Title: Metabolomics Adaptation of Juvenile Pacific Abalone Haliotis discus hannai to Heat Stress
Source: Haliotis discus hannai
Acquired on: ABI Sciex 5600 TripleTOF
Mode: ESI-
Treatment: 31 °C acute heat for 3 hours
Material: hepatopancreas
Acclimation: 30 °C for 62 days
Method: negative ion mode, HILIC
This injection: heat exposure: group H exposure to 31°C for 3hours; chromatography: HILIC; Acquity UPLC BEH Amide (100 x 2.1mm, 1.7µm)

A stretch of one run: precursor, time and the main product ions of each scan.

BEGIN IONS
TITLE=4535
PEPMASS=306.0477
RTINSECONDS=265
43.0037 21
46.9950 75
58.9963 25
61.9887 50
63.9895 21
66.0016 21
72.0039 21
73.0258 21
78.9264 21
85.0017 25
100.0408 25
148.0437 100
195.9461 25
306.0438 25
END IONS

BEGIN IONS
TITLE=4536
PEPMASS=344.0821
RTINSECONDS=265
79.9572 7
94.9816 10
122.9745 100
END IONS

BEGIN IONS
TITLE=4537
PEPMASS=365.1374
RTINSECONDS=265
52.0184 3
58.0299 3
59.0147 3
61.9876 3
72.0063 6
82.0326 10
94.9857 3
99.0061 16
100.0379 10
116.0375 3
122.9792 16
126.0164 28
144.0292 100
201.0243 10
END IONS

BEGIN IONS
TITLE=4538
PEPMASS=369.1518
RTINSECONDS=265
46.9950 24
59.0168 5
61.9876 4
83.0156 2
89.0245 4
100.0379 7
101.0257 4
119.0343 7
142.0543 2
148.0403 100
END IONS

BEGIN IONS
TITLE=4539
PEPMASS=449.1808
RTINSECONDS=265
46.9970 5
85.0121 5
100.0394 9
119.0358 5
142.0526 14
145.0276 12
148.0454 9
154.0521 9
184.0578 7
187.0401 25
217.0606 9
228.0706 9
247.0606 52
348.1122 100
END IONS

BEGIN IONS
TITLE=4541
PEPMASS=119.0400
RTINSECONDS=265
59.0157 100
END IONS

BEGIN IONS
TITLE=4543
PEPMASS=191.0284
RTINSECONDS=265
45.0333 43
55.0222 50
57.0322 100
59.0168 100
59.9043 43
67.0182 43
69.0372 43
71.0128 50
71.9240 43
75.0244 43
79.9560 50
83.0117 43
85.0302 100
86.0244 43
END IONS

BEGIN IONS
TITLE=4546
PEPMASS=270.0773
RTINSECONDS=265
71.0163 5
79.9560 17
80.9682 5
82.0262 5
98.0228 5
106.9812 5
108.0406 5
124.0068 100
124.9554 5
126.0022 5
136.0017 11
137.9870 5
139.0422 5
166.0180 17
END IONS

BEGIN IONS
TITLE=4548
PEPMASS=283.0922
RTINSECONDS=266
61.9887 100
END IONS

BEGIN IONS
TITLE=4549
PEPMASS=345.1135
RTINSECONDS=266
61.9898 41
79.9560 12
94.9789 3
122.9776 14
124.0068 100
END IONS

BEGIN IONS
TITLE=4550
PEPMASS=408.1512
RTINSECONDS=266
124.0068 12
125.0261 8
142.0493 12
143.1182 8
145.0361 8
157.0333 8
169.0246 8
187.1074 100
217.0544 12
228.0621 8
247.0628 27
277.0709 8
288.0954 8
307.0870 67
END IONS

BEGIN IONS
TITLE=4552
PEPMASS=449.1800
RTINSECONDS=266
58.0299 6
85.0082 10
100.0408 6
142.0493 13
145.0310 24
154.0504 10
169.0337 6
187.0421 10
198.0566 6
214.0298 18
217.0440 16
228.0621 23
247.0562 53
348.1043 100
END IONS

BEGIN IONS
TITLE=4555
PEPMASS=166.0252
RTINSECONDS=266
45.9938 43
65.0155 43
66.0119 43
79.9586 100
80.9658 100
94.0322 43
94.9817 43
111.0203 43
122.0321 43
123.0105 43
138.9711 43
END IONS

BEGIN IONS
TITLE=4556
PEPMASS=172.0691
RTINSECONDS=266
41.9978 100
72.0397 50
79.9573 50
82.0289 50
100.0381 43
112.0384 43
116.0543 43
121.0081 43
130.0521 50
END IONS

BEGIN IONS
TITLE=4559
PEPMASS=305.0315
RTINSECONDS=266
41.9960 2
47.0038 2
59.0201 3
61.9877 11
62.9975 2
73.0319 2
91.0260 2
92.0141 2
99.0174 2
109.0289 2
111.0189 100
151.9975 5
168.0287 5
226.9390 3
END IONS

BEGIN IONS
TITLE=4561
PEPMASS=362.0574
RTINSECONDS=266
59.0136 6
79.9573 11
94.9804 17
96.9614 11
113.9895 6
122.9746 28
132.0534 11
140.9879 100
150.0443 11
171.0110 6
182.0179 6
204.0244 6
210.9858 17
274.0898 6
END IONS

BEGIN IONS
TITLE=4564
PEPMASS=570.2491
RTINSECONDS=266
140.9829 17
142.0545 17
143.0444 17
168.0123 17
170.0348 17
188.1143 17
194.9620 17
214.0341 100
228.0603 20
341.1003 20
349.1332 20
367.1255 20
469.1824 20
540.2200 20
END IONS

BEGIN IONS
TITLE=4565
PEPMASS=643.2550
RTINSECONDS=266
62.9640 3
63.9750 3
78.9589 29
137.9937 100
152.0408 3
154.9939 3
211.0409 3
225.0693 3
245.1032 4
271.0643 3
423.9738 4
570.2111 4
580.3058 4
641.2065 4
END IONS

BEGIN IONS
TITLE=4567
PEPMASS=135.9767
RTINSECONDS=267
44.0169 86
63.9716 100
76.0186 86
80.9645 86
94.0418 86
END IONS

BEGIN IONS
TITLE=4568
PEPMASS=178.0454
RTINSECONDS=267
40.0226 20
41.0155 60
42.0033 20
58.0075 20
59.0147 17
60.9948 80
65.0155 100
90.0072 40
92.0222 20
108.0202 60
133.0193 20
135.0268 20
136.0100 80
161.0119 20
END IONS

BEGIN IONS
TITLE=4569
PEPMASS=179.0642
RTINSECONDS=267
41.9960 4
43.0194 4
45.0032 4
58.0011 4
59.0136 100
61.9888 13
65.0144 4
71.0117 9
80.9139 9
90.9697 4
94.0118 4
96.9586 4
116.9614 4
136.0084 4
END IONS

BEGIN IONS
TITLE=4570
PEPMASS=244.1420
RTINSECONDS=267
42.9982 43
47.0009 50
58.0289 50
59.0147 50
60.0186 43
61.9888 43
70.0298 43
72.0493 43
82.0696 43
112.0756 50
130.0906 100
141.0980 50
154.0104 50
183.1154 50
END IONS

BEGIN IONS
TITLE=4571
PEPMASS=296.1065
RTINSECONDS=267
59.0136 6
61.9932 2
79.9598 2
82.9990 2
106.9828 4
124.0053 100
130.0906 2
159.0050 2
192.0434 2
252.0602 4
END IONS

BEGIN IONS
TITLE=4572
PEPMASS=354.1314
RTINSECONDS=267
41.9969 43
59.0126 50
61.9888 43
67.0332 43
72.0147 43
83.0157 43
89.0220 43
94.9831 43
103.0030 50
124.0085 100
130.0890 50
133.0193 50
174.9887 50
217.0028 100
END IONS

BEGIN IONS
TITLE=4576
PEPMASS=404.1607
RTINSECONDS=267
61.9910 100
85.0264 17
111.9953 17
125.1016 17
139.0307 20
141.9758 17
154.0645 17
157.0758 17
161.0725 17
192.0279 20
223.0058 40
237.0889 20
344.1646 20
404.1582 20
END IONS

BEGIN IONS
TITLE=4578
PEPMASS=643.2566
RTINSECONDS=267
45.0447 3
76.1117 3
78.9589 39
94.1086 3
122.0010 3
137.9954 100
145.0633 3
173.0089 3
187.1057 3
229.0290 3
244.0637 3
263.0839 3
295.1969 3
296.1127 3
END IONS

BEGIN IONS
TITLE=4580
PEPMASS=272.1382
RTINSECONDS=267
45.0163 29
61.9865 100
72.0468 29
81.0301 33
88.0433 67
115.0902 33
124.0020 33
126.0037 33
130.0872 100
143.1215 67
166.0124 33
168.0138 33
186.1320 33
212.0441 33
END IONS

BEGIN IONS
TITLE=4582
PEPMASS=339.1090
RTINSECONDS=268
57.0354 43
58.0299 43
59.0146 100
61.9865 43
73.0270 43
83.0501 43
85.0315 43
89.0178 100
97.0429 43
99.0061 50
113.0146 50
183.0029 50
202.0216 50
206.0120 50
END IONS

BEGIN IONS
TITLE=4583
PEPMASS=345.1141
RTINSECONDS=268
59.0157 3
79.9609 7
122.9729 5
124.0067 100
END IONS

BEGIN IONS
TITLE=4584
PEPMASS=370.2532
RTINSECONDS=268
47.0008 33
59.0157 67
61.9865 33
79.9597 33
81.0377 33
83.0539 33
100.0379 33
101.0228 33
113.0191 33
116.0738 67
124.0129 67
148.0419 100
149.0439 100
188.1140 67
END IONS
